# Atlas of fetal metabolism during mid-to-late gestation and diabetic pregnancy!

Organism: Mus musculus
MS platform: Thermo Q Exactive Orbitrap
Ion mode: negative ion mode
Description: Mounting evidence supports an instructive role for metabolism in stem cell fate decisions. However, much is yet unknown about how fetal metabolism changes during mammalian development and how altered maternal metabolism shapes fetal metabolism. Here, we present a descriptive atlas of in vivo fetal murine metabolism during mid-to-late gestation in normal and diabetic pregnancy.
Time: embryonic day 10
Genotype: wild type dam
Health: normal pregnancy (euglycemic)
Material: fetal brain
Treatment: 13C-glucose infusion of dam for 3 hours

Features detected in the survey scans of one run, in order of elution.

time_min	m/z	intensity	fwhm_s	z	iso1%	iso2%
22.67	83.0233	4.9e4	52	-	-	-
22.67	136.0497	4.2e4	83	-	-	-
22.67	125.0338	3.9e4	97	-	-	-
22.67	122.0341	3.0e4	59	-	-	-
22.67	148.0497	2.9e4	101	-	-	-
22.67	121.0388	2.8e4	224	-	-	-
22.67	134.0340	2.7e4	52	-	-	-
22.67	107.0233	2.5e4	49	-	-	-
22.67	262.9059	2.5e4	136	-	-	-
22.67	113.0338	2.5e4	111	-	-	-
22.67	312.9000	2.4e4	161	-	-	-
22.67	97.0390	2.1e4	97	-	-	-
22.67	305.9924	2.1e4	90	-	-	-
22.67	114.0178	2.0e4	156	-	-	-
22.67	256.8891	2.0e4	126	-	-	-
22.67	152.0445	1.8e4	52	-	-	-
22.67	110.0341	1.8e4	94	-	-	-
22.67	124.0497	1.7e4	45	-	-	-
22.67	95.0233	1.7e4	143	-	-	-
22.67	82.0281	1.6e4	121	-	-	-
22.67	99.0182	1.6e4	139	-	-	-
22.67	140.0446	1.5e4	83	-	-	-
22.67	175.0605	1.5e4	49	-	-	-
22.67	150.0653	1.4e4	129	-	-	-
22.67	164.0448	1.4e4	52	-	-	-
22.67	206.9357	1.3e4	165	-	-	-
22.67	92.0236	1.3e4	52	-	-	-
22.67	138.0290	1.2e4	63	-	-	-
22.67	123.0182	1.1e4	98	-	-	-
22.67	288.8848	1.1e4	24	-	-	-
22.67	240.0207	1.1e4	144	-	-	-
22.67	371.9632	1.1e4	101	-	-	-
22.73	106.0392	1.4e5	45	-	-	-
22.73	294.9017	3.4e4	44	-	-	-
22.73	163.0607	2.7e4	27	-	-	-
22.73	132.0548	2.5e4	34	-	-	-
22.73	166.0598	2.3e4	47	-	-	-
22.73	107.0345	1.5e4	69	-	-	-
22.73	105.0440	1.4e4	94	-	-	-
22.73	157.0598	1.3e4	374	-	-	-
